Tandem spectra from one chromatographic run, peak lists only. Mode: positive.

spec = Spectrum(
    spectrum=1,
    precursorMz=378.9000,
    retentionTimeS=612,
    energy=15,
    peaks=[(102.020, 20), (123.083, 30), (126.054, 19), (142.941, 40), (160.090, 29), (167.089, 38), (171.059, 21), (200.878, 100), (201.166, 16), (218.065, 22), (237.137, 31), (257.078, 18), (308.212, 46), (311.126, 40)]
)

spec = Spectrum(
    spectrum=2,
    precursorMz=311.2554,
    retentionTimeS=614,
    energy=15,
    peaks=[(122.023, 33), (154.950, 93), (159.030, 60), (167.990, 33), (178.005, 36), (178.811, 40), (180.089, 60), (240.192, 38), (265.305, 47), (272.150, 33), (280.105, 36), (286.986, 100), (295.166, 58), (301.777, 78)]
)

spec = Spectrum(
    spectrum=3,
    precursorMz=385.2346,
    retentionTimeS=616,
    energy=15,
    peaks=[(118.926, 28), (128.953, 21), (184.888, 100), (211.903, 32), (243.092, 50), (272.933, 37), (281.037, 26), (296.331, 22), (320.155, 34), (325.163, 50), (377.441, 28)]
)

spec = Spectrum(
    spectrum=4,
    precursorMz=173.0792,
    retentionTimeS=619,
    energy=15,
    peaks=[(116.051, 45), (116.062, 97), (118.068, 100), (130.067, 55), (131.064, 37), (145.080, 23), (146.072, 32), (155.050, 25), (160.089, 58)]
)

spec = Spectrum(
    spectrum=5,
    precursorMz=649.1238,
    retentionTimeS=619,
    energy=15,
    peaks=[(133.084, 37), (236.977, 100), (242.928, 46), (254.875, 52), (310.834, 36), (322.914, 35), (332.029, 41), (401.173, 35), (424.727, 51), (427.300, 48), (467.504, 41), (495.091, 36), (534.351, 36), (601.122, 36)]
)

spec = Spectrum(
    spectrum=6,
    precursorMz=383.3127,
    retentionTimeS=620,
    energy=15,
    peaks=[(141.071, 29), (147.116, 28), (148.082, 20), (182.897, 20), (232.817, 25), (241.270, 17), (251.052, 17), (267.901, 16), (282.284, 20), (343.128, 20), (383.309, 100)]
)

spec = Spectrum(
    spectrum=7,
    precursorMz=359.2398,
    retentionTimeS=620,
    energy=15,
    peaks=[(119.085, 2), (132.085, 3), (163.003, 2), (166.086, 2), (225.100, 6), (226.058, 6), (235.016, 2), (261.182, 3), (293.172, 4), (302.279, 2), (315.147, 4), (359.241, 100)]
)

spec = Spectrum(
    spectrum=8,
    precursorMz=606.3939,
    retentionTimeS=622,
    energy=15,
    peaks=[(180.218, 15), (200.864, 14), (221.082, 14), (265.027, 18), (268.851, 12), (305.752, 19), (308.048, 15), (318.009, 21), (335.244, 14), (394.146, 13), (472.815, 13), (558.468, 18), (606.385, 45), (606.394, 100)]
)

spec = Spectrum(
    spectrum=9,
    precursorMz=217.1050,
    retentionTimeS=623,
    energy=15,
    peaks=[(129.062, 65), (135.075, 56), (135.091, 59), (136.100, 81), (147.113, 43), (148.111, 53), (150.065, 43), (159.093, 78), (178.113, 62), (198.851, 51), (201.079, 59), (203.142, 51), (204.174, 57), (217.107, 100)]
)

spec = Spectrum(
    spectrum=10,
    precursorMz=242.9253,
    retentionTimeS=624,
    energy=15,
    peaks=[(131.074, 25), (134.071, 100), (157.092, 47), (158.100, 51), (161.110, 37), (166.075, 25), (185.188, 27), (198.125, 51), (201.125, 27), (224.137, 24)]
)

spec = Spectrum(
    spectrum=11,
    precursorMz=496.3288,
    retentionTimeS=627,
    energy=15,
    peaks=[(152.903, 9), (178.823, 5), (227.930, 5), (266.871, 5), (307.702, 5), (323.839, 9), (342.020, 6), (347.040, 9), (358.971, 9), (360.972, 6), (370.010, 5), (399.205, 6), (441.351, 5), (496.331, 100)]
)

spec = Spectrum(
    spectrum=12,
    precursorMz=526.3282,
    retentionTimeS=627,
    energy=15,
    peaks=[(117.070, 41), (184.890, 82), (216.837, 36), (216.873, 88), (282.263, 61), (325.870, 39), (329.196, 50), (343.396, 38), (364.882, 39), (401.900, 35), (403.106, 50), (417.800, 47), (501.852, 100), (524.824, 48)]
)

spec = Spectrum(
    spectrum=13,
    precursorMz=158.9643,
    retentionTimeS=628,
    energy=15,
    peaks=[(105.054, 100), (122.083, 48), (134.071, 54), (140.139, 36), (145.077, 40), (146.073, 52), (147.079, 57)]
)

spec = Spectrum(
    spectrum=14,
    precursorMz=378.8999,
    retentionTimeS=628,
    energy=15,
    peaks=[(138.056, 41), (184.891, 100), (186.052, 66), (206.118, 82), (218.047, 48), (258.172, 57), (278.143, 41), (279.148, 34), (321.172, 55), (332.783, 39), (338.163, 43)]
)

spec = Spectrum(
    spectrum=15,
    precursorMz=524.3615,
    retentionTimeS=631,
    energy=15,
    peaks=[(129.985, 8), (182.981, 9), (205.894, 8), (248.135, 9), (252.874, 9), (332.150, 9), (366.285, 8), (401.051, 9), (413.961, 9), (415.859, 10), (424.355, 8), (485.360, 10), (507.964, 8), (524.356, 100)]
)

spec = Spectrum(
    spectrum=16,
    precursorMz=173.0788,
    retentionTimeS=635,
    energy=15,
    peaks=[(106.067, 47), (117.072, 55), (130.068, 43), (132.081, 100), (134.069, 53), (144.083, 66), (149.073, 45), (159.103, 32)]
)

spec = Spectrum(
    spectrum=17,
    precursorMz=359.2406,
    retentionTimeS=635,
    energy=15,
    peaks=[(185.953, 3), (194.099, 6), (196.087, 3), (231.034, 3), (257.098, 3), (268.302, 4), (273.226, 3), (303.732, 5), (315.141, 3), (317.174, 4), (359.239, 100)]
)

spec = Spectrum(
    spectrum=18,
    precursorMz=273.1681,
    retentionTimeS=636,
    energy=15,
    peaks=[(105.929, 26), (128.065, 11), (131.074, 11), (134.097, 22), (171.069, 20), (172.114, 16), (177.140, 16), (189.087, 21), (190.131, 14), (199.113, 23), (209.156, 12), (213.136, 12), (231.123, 25), (273.167, 100)]
)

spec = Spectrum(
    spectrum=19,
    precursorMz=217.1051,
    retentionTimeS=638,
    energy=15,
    peaks=[(105.068, 27), (109.013, 38), (115.139, 56), (124.046, 40), (132.081, 35), (136.022, 56), (162.102, 94), (168.176, 38), (176.080, 29), (198.133, 63), (201.105, 100), (207.983, 46)]
)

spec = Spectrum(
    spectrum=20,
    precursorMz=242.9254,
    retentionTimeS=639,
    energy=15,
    peaks=[(123.076, 22), (123.080, 100), (124.087, 42), (127.056, 45), (130.066, 38), (132.070, 61), (164.113, 52), (164.120, 92), (191.094, 56), (216.081, 35), (226.101, 56), (227.121, 85)]
)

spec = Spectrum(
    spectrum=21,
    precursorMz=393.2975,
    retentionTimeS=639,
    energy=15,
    peaks=[(120.082, 3), (122.925, 2), (149.025, 3), (168.081, 4), (184.867, 4), (188.893, 10), (199.122, 3), (200.866, 2), (234.734, 4), (239.026, 2), (269.883, 5), (306.232, 4), (325.142, 2), (393.297, 100)]
)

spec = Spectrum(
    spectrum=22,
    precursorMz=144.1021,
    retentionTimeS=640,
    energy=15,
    peaks=[(131.059, 87), (132.082, 100), (144.100, 88)]
)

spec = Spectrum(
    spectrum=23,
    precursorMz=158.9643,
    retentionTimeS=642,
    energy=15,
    peaks=[(108.849, 100), (115.054, 97), (117.059, 67), (118.968, 97), (122.072, 88), (128.051, 63), (131.066, 59), (157.087, 63)]
)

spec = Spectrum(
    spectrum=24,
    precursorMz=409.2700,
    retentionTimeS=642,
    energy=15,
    peaks=[(122.025, 35), (184.001, 35), (184.980, 34), (185.132, 49), (255.189, 42), (270.760, 30), (277.109, 39), (279.049, 29), (286.920, 37), (316.796, 35), (322.832, 32), (326.302, 34), (351.197, 100), (353.020, 33)]
)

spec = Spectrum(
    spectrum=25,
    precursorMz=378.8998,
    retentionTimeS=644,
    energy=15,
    peaks=[(143.060, 58), (207.086, 100), (231.091, 65), (247.038, 42), (266.319, 35), (292.181, 70), (319.167, 44), (322.144, 35)]
)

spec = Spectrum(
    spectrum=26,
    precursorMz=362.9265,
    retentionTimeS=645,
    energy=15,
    peaks=[(165.913, 54), (182.194, 100), (184.112, 61), (209.133, 64), (309.030, 72), (315.763, 79), (346.240, 79)]
)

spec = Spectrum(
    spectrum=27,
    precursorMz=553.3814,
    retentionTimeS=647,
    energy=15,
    peaks=[(213.015, 3), (216.928, 4), (275.108, 3), (331.672, 3), (422.469, 3), (424.132, 7), (446.512, 3), (447.293, 5), (489.249, 4), (530.841, 6), (534.150, 4), (536.513, 3), (550.361, 3), (553.379, 100)]
)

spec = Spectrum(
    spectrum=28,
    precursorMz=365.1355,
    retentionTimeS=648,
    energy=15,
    peaks=[(147.042, 13), (199.099, 18), (206.068, 20), (214.994, 33), (215.062, 14), (230.020, 15), (249.147, 17), (263.150, 30), (304.717, 29), (323.196, 23), (326.884, 34), (327.174, 22), (335.167, 100), (365.131, 42)]
)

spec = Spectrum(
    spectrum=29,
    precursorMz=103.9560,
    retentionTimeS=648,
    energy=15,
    peaks=[(100.464, 100)]
)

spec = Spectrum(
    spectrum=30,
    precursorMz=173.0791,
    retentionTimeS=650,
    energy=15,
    peaks=[(110.062, 29), (118.068, 45), (133.081, 33), (136.086, 49), (144.071, 65), (153.055, 43), (157.091, 100)]
)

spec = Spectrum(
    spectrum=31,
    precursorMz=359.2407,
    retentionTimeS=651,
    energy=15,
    peaks=[(119.153, 4), (156.928, 4), (162.025, 5), (213.108, 4), (215.094, 7), (241.212, 5), (268.296, 4), (272.962, 5), (273.079, 6), (275.152, 7), (301.169, 4), (301.351, 6), (307.148, 4), (359.241, 100)]
)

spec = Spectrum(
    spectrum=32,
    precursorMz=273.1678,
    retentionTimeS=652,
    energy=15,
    peaks=[(106.113, 19), (121.079, 21), (132.054, 18), (143.086, 27), (145.075, 21), (173.083, 23), (188.145, 18), (189.077, 20), (190.136, 16), (197.113, 21), (232.112, 46), (258.057, 33), (273.164, 100)]
)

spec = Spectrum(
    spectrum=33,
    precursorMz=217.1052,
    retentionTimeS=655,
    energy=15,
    peaks=[(109.012, 35), (112.051, 58), (134.062, 43), (141.017, 75), (163.141, 45), (172.796, 48), (173.106, 52), (174.099, 70), (190.094, 77), (200.119, 48), (217.104, 100)]
)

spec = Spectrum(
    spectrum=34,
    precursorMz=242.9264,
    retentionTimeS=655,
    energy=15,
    peaks=[(105.042, 47), (108.083, 79), (118.057, 79), (120.053, 39), (124.086, 42), (124.906, 53), (149.099, 100), (160.063, 53), (162.093, 58), (189.090, 76), (206.037, 82), (226.136, 74), (228.126, 50), (238.872, 55)]
)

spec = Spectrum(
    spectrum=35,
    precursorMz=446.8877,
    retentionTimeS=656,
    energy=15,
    peaks=[(158.964, 39), (161.017, 90), (174.940, 80), (176.799, 61), (222.906, 39), (242.927, 46), (285.069, 39), (298.841, 41), (330.284, 61), (332.212, 100), (368.939, 59), (400.170, 46), (408.234, 51), (445.364, 66)]
)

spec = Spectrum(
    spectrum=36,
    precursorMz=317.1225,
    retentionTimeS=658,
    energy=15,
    peaks=[(157.923, 20), (177.168, 21), (244.264, 23), (262.257, 24), (267.051, 29), (268.906, 23), (271.115, 41), (288.149, 26), (299.099, 23), (300.982, 21), (310.045, 27), (317.120, 100)]
)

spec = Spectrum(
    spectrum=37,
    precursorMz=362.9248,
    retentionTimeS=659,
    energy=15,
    peaks=[(124.088, 56), (144.934, 92), (165.138, 56), (174.096, 64), (190.125, 50), (202.127, 61), (240.813, 100), (248.840, 83), (255.140, 92), (267.766, 56), (278.810, 86), (284.296, 47), (320.229, 56), (324.286, 58)]
)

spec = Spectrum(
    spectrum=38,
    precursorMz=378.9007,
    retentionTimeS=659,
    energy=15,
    peaks=[(174.818, 43), (189.115, 38), (200.087, 38), (220.055, 82), (221.146, 72), (223.100, 59), (263.121, 36), (301.128, 49), (360.431, 100)]
)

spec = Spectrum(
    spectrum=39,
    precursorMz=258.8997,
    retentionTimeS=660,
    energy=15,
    peaks=[(107.071, 42), (120.079, 31), (124.926, 52), (126.975, 31), (130.077, 33), (135.092, 60), (147.091, 37), (159.107, 65), (168.081, 31), (184.093, 79), (187.167, 44), (201.067, 46), (202.109, 100), (241.084, 35)]
)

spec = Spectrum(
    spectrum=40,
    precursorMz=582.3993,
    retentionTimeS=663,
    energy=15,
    peaks=[(106.952, 22), (158.964, 17), (171.889, 4), (201.872, 5), (205.156, 5), (242.932, 9), (281.890, 4), (294.943, 5), (332.775, 8), (415.187, 4), (451.313, 4), (467.267, 11), (527.085, 5), (582.401, 100)]
)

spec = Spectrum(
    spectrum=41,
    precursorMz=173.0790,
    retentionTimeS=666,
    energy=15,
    peaks=[(106.065, 61), (106.069, 70), (117.055, 95), (118.068, 35), (119.059, 38), (136.091, 75), (144.136, 55), (146.068, 48), (146.091, 65), (156.978, 58), (158.092, 52), (159.099, 100), (160.087, 48), (162.084, 40)]
)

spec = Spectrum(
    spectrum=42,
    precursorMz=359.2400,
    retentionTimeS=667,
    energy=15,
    peaks=[(119.086, 14), (147.921, 6), (186.916, 10), (213.098, 10), (232.830, 11), (254.115, 8), (262.220, 9), (271.095, 6), (287.003, 10), (320.179, 8), (323.157, 8), (324.750, 8), (359.235, 63), (359.243, 100)]
)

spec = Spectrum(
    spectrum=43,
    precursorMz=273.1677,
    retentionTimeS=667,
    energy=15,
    peaks=[(115.057, 29), (122.084, 30), (163.085, 20), (178.086, 34), (188.114, 24), (188.143, 20), (196.108, 42), (216.078, 32), (217.756, 21), (220.085, 24), (226.906, 24), (230.143, 20), (258.102, 19), (273.164, 100)]
)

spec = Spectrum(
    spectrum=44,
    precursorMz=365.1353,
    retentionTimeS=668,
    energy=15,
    peaks=[(126.976, 50), (133.064, 45), (150.088, 39), (163.032, 34), (164.813, 41), (165.985, 48), (170.946, 100), (203.178, 32), (208.065, 82), (240.172, 32), (283.004, 75), (325.148, 55), (326.967, 64)]
)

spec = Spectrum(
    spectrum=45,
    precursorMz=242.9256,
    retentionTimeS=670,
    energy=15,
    peaks=[(118.040, 33), (118.879, 33), (122.059, 48), (129.105, 46), (131.073, 33), (153.822, 50), (159.089, 46), (170.097, 48), (187.123, 76), (196.110, 35), (200.052, 39), (203.176, 65), (225.066, 39), (236.096, 100)]
)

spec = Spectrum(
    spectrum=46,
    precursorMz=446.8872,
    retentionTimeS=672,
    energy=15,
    peaks=[(106.948, 87), (106.954, 100), (108.949, 32), (120.083, 37), (135.000, 34), (149.025, 41), (158.964, 37), (174.939, 79), (176.937, 30), (184.888, 25), (202.022, 56), (245.079, 48), (274.091, 71), (315.196, 31)]
)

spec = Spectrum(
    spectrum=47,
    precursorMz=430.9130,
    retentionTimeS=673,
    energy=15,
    peaks=[(158.961, 100), (166.156, 19), (189.108, 13), (200.865, 26), (311.290, 47), (311.303, 20), (312.296, 50), (390.788, 29), (412.210, 14)]
)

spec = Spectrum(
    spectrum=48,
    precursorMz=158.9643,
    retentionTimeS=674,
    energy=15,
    peaks=[(102.122, 41), (105.058, 100), (115.056, 43), (117.030, 30), (127.052, 41), (129.068, 37), (135.063, 61), (135.089, 33), (137.917, 54), (143.073, 50), (144.067, 48), (145.076, 46), (147.081, 85), (157.087, 35)]
)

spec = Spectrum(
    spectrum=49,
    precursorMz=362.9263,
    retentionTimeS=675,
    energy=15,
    peaks=[(150.100, 62), (183.053, 67), (229.274, 43), (279.188, 71), (281.998, 57), (287.178, 67), (291.162, 38), (299.347, 55), (305.156, 100), (320.212, 43), (341.878, 88), (343.954, 38), (346.854, 64), (353.151, 38)]
)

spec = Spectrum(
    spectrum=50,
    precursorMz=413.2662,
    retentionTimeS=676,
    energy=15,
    peaks=[(144.929, 60), (163.033, 40), (175.029, 53), (182.077, 47), (244.884, 44), (251.279, 70), (302.145, 49), (325.207, 84), (325.314, 40), (331.090, 58), (350.147, 40), (378.899, 72), (381.373, 47), (413.264, 100)]
)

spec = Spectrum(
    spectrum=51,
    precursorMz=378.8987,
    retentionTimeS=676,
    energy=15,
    peaks=[(131.072, 53), (134.017, 38), (246.102, 100), (270.221, 40), (357.140, 78), (371.929, 69)]
)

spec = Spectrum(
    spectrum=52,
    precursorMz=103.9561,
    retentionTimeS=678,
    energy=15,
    peaks=[(103.133, 100)]
)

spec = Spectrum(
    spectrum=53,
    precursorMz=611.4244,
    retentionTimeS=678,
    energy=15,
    peaks=[(174.934, 5), (174.939, 5), (184.137, 5), (185.893, 6), (272.029, 5), (338.862, 5), (356.072, 9), (357.064, 7), (381.788, 5), (400.991, 5), (405.260, 4), (522.158, 5), (554.465, 5), (611.425, 100)]
)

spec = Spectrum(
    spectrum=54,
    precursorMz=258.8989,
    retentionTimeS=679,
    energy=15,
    peaks=[(112.958, 22), (127.112, 32), (143.085, 23), (147.097, 38), (154.966, 25), (157.070, 23), (159.096, 100), (163.086, 34), (173.125, 25), (175.099, 43), (184.086, 23), (244.892, 23)]
)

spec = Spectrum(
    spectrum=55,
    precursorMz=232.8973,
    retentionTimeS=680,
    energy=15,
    peaks=[(120.081, 98), (130.063, 63), (149.058, 37), (165.072, 78), (173.109, 46), (174.130, 41), (178.116, 59), (190.161, 39), (191.166, 47), (192.114, 100), (195.182, 45), (206.098, 33), (215.128, 37), (216.088, 33)]
)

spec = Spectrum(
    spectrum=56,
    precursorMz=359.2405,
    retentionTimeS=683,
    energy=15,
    peaks=[(103.023, 3), (219.103, 6), (233.812, 6), (267.246, 9), (288.156, 9), (298.340, 4), (308.038, 3), (313.193, 6), (313.212, 5), (321.109, 6), (327.880, 4), (335.083, 6), (347.157, 11), (359.239, 100)]
)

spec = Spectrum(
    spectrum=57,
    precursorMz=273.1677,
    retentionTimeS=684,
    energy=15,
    peaks=[(109.080, 30), (119.074, 17), (152.973, 15), (162.128, 24), (164.069, 16), (167.077, 13), (181.091, 28), (201.045, 40), (205.137, 16), (228.150, 24), (229.084, 22), (242.146, 25), (260.118, 25), (273.165, 100)]
)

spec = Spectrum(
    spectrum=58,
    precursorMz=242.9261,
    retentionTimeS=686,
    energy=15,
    peaks=[(100.067, 24), (100.969, 68), (106.891, 30), (121.078, 23), (124.088, 100), (124.940, 32), (146.100, 27), (171.079, 24), (183.092, 37), (193.178, 25), (218.214, 63), (225.109, 49), (233.956, 38), (240.808, 29)]
)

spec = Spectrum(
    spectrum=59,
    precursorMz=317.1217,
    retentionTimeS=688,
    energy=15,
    peaks=[(128.990, 13), (132.968, 16), (143.009, 15), (174.106, 20), (202.119, 20), (231.151, 22), (257.323, 22), (268.978, 16), (277.059, 28), (279.197, 17), (301.198, 27), (317.121, 100)]
)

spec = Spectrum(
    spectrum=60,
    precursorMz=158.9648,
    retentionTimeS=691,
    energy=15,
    peaks=[(116.050, 44), (117.058, 60), (135.094, 40), (143.064, 67), (145.088, 100), (146.076, 35), (147.079, 88)]
)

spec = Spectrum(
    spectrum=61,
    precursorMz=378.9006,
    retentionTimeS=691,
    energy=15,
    peaks=[(106.952, 100), (168.008, 49), (297.998, 46), (306.166, 43), (336.177, 49)]
)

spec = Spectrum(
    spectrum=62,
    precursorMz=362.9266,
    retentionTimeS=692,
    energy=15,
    peaks=[(109.065, 33), (175.099, 60), (184.890, 100), (240.123, 60), (303.138, 44), (304.173, 30), (308.120, 66), (311.162, 46), (330.319, 34)]
)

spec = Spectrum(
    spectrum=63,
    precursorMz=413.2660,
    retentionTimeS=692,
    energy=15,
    peaks=[(154.969, 58), (216.834, 75), (238.219, 35), (292.199, 38), (306.937, 29), (315.147, 31), (325.270, 44), (372.052, 38), (413.268, 100)]
)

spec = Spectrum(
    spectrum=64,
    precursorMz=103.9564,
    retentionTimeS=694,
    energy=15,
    peaks=[(103.311, 100)]
)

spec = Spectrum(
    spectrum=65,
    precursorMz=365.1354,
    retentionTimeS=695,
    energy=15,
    peaks=[(230.260, 22), (232.812, 13), (262.322, 22), (283.126, 19), (307.050, 31), (365.139, 100)]
)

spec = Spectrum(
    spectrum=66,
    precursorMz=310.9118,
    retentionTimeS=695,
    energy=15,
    peaks=[(149.022, 52), (160.098, 60), (160.112, 100), (160.123, 71), (167.085, 38), (184.894, 67), (192.077, 74), (205.080, 36), (212.083, 40), (245.131, 83), (252.127, 67), (253.144, 48), (265.007, 38)]
)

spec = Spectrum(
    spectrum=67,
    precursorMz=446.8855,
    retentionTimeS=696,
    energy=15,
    peaks=[(106.951, 77), (112.897, 24), (116.893, 38), (118.971, 31), (176.043, 44), (200.949, 27), (201.163, 28), (245.134, 30), (268.023, 27), (369.296, 29), (369.304, 100), (370.292, 25), (372.157, 38), (441.088, 25)]
)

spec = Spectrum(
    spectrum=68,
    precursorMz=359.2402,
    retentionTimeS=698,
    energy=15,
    peaks=[(126.055, 9), (155.862, 8), (221.115, 6), (268.304, 8), (269.146, 6), (278.122, 21), (305.152, 7), (315.141, 8), (326.967, 8), (342.813, 9), (343.321, 8), (351.997, 6), (356.991, 6), (359.239, 100)]
)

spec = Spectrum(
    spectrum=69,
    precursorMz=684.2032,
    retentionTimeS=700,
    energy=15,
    peaks=[(207.033, 38), (221.084, 31), (281.051, 29), (341.016, 100), (342.021, 20), (343.018, 16), (355.068, 31), (356.070, 23), (359.029, 13), (429.088, 17), (429.099, 17), (430.090, 33), (431.090, 15), (684.203, 34)]
)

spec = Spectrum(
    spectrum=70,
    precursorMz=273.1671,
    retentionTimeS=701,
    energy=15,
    peaks=[(123.054, 13), (132.055, 33), (145.092, 15), (148.000, 31), (160.090, 26), (180.077, 18), (186.108, 20), (197.119, 30), (214.139, 19), (231.076, 16), (236.019, 15), (260.118, 15), (273.166, 100), (273.171, 35)]
)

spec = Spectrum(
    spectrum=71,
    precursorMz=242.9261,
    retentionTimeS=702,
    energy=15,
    peaks=[(117.071, 49), (119.075, 51), (134.071, 48), (136.098, 95), (146.094, 73), (164.873, 68), (171.104, 61), (175.065, 90), (195.084, 100), (209.130, 63), (217.086, 76), (217.123, 71), (228.134, 46), (229.081, 95)]
)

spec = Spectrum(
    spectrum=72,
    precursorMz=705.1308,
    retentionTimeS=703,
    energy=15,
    peaks=[(123.941, 27), (174.942, 26), (232.896, 26), (259.131, 24), (264.840, 24), (507.391, 27), (521.097, 42), (564.527, 26), (572.937, 25), (642.372, 28), (669.718, 35), (693.638, 37), (705.123, 45), (705.136, 100)]
)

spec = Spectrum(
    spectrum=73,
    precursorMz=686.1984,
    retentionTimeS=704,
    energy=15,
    peaks=[(207.033, 100), (281.051, 52), (281.060, 24), (324.980, 24), (341.015, 46), (341.023, 74), (342.013, 39), (342.024, 27), (343.016, 57), (356.069, 27), (401.983, 26), (429.082, 50), (432.083, 33), (521.432, 31)]
)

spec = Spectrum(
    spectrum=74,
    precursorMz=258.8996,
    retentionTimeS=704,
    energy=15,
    peaks=[(104.059, 29), (105.073, 32), (106.064, 34), (126.092, 100), (146.085, 68), (158.095, 42), (159.104, 31), (173.117, 43), (175.134, 31), (176.079, 54), (202.107, 38), (212.117, 48), (218.097, 32), (245.151, 35)]
)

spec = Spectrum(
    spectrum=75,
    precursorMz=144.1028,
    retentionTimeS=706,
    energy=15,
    peaks=[(103.053, 47), (105.954, 100), (107.061, 47), (116.008, 36), (126.079, 33), (127.054, 51), (128.063, 36), (129.073, 42), (142.057, 37), (144.104, 71)]
)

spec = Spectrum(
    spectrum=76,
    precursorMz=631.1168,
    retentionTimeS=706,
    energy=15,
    peaks=[(158.967, 17), (233.742, 12), (236.108, 20), (269.772, 11), (273.855, 10), (290.870, 17), (357.153, 17), (391.389, 16), (476.671, 16), (494.774, 14), (498.901, 9), (517.927, 9), (579.359, 10), (631.116, 100)]
)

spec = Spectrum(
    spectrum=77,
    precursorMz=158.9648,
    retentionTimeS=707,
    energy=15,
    peaks=[(115.058, 100), (120.080, 66), (131.073, 79), (134.099, 52)]
)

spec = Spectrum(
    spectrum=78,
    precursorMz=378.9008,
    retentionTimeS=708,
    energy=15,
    peaks=[(106.953, 88), (116.993, 39), (213.127, 83), (221.074, 76), (235.189, 37), (257.106, 100), (279.098, 49), (300.147, 54), (335.896, 37), (359.022, 34)]
)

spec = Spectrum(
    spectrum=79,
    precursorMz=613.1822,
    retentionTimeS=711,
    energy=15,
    peaks=[(147.067, 63), (221.083, 81), (222.084, 31), (266.999, 31), (268.996, 66), (281.051, 47), (284.049, 31), (355.067, 100), (356.063, 32), (356.072, 66), (357.073, 49), (358.066, 52), (402.986, 35), (517.410, 32)]
)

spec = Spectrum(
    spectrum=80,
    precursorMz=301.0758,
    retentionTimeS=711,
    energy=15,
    peaks=[(136.098, 44), (156.043, 76), (159.195, 58), (198.112, 44), (202.161, 44), (233.857, 50), (284.189, 47), (285.347, 100)]
)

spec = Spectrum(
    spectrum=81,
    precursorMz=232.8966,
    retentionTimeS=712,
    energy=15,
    peaks=[(111.055, 68), (124.091, 95), (136.085, 95), (146.094, 68), (151.122, 41), (151.961, 70), (162.103, 43), (163.097, 38), (173.108, 100), (190.088, 51), (190.133, 86), (194.066, 51), (217.120, 41)]
)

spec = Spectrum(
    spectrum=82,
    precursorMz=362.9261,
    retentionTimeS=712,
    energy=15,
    peaks=[(130.053, 89), (184.111, 81), (186.914, 67), (210.934, 81), (222.907, 67), (238.136, 100), (290.163, 67), (293.958, 70), (331.074, 85)]
)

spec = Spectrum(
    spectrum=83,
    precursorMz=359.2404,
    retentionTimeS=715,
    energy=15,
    peaks=[(145.076, 6), (149.175, 5), (198.240, 6), (224.031, 7), (227.110, 7), (231.102, 4), (234.109, 6), (251.821, 8), (313.197, 6), (314.195, 6), (320.870, 10), (323.204, 4), (359.240, 100)]
)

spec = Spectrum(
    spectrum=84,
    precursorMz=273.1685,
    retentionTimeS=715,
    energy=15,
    peaks=[(108.045, 38), (115.059, 29), (120.047, 45), (120.082, 31), (123.081, 25), (166.199, 29), (176.142, 22), (180.082, 29), (181.086, 43), (188.147, 49), (189.100, 61), (191.134, 23), (230.137, 34), (273.169, 100)]
)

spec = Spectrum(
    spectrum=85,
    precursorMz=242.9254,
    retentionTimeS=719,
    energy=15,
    peaks=[(115.034, 61), (118.063, 41), (145.075, 77), (152.065, 75), (160.100, 52), (162.102, 50), (171.093, 100), (176.037, 84), (184.887, 43), (186.114, 48), (187.082, 68), (189.149, 45), (203.157, 55), (213.149, 84)]
)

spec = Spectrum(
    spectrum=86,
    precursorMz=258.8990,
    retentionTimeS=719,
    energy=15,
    peaks=[(107.084, 32), (119.060, 49), (131.057, 56), (133.066, 29), (156.065, 36), (158.072, 38), (164.110, 41), (170.222, 64), (179.115, 33), (184.071, 100), (188.107, 23), (218.140, 34), (219.121, 25), (230.135, 51)]
)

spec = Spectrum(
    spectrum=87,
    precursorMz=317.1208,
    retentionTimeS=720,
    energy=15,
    peaks=[(109.986, 15), (177.089, 34), (178.049, 15), (180.058, 27), (180.097, 15), (196.096, 14), (211.119, 38), (218.096, 17), (222.109, 15), (317.119, 100)]
)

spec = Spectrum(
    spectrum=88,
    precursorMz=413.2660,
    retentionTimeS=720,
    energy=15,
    peaks=[(158.152, 46), (184.868, 35), (204.173, 37), (249.049, 35), (266.865, 44), (279.190, 65), (311.299, 100), (354.334, 51), (366.399, 53), (375.116, 33), (384.128, 37)]
)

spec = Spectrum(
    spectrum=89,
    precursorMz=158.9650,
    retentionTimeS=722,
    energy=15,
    peaks=[(114.030, 38), (115.055, 47), (121.153, 62), (135.092, 56), (146.071, 100), (146.094, 36), (147.080, 73)]
)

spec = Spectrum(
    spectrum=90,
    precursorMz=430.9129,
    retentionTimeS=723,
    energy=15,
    peaks=[(158.963, 100), (194.111, 22), (211.938, 27), (226.947, 15), (228.987, 23), (283.356, 16), (311.290, 47), (311.297, 77), (313.297, 21), (344.796, 17), (346.687, 74), (355.159, 16), (357.145, 16), (416.180, 25)]
)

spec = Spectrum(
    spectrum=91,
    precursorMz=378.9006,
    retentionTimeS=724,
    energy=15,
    peaks=[(207.142, 31), (235.090, 100), (267.156, 33), (283.696, 92), (339.158, 29), (340.106, 87), (341.020, 31), (342.287, 29), (351.428, 31), (376.107, 29)]
)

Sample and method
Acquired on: Waters SYNAPT G2-S
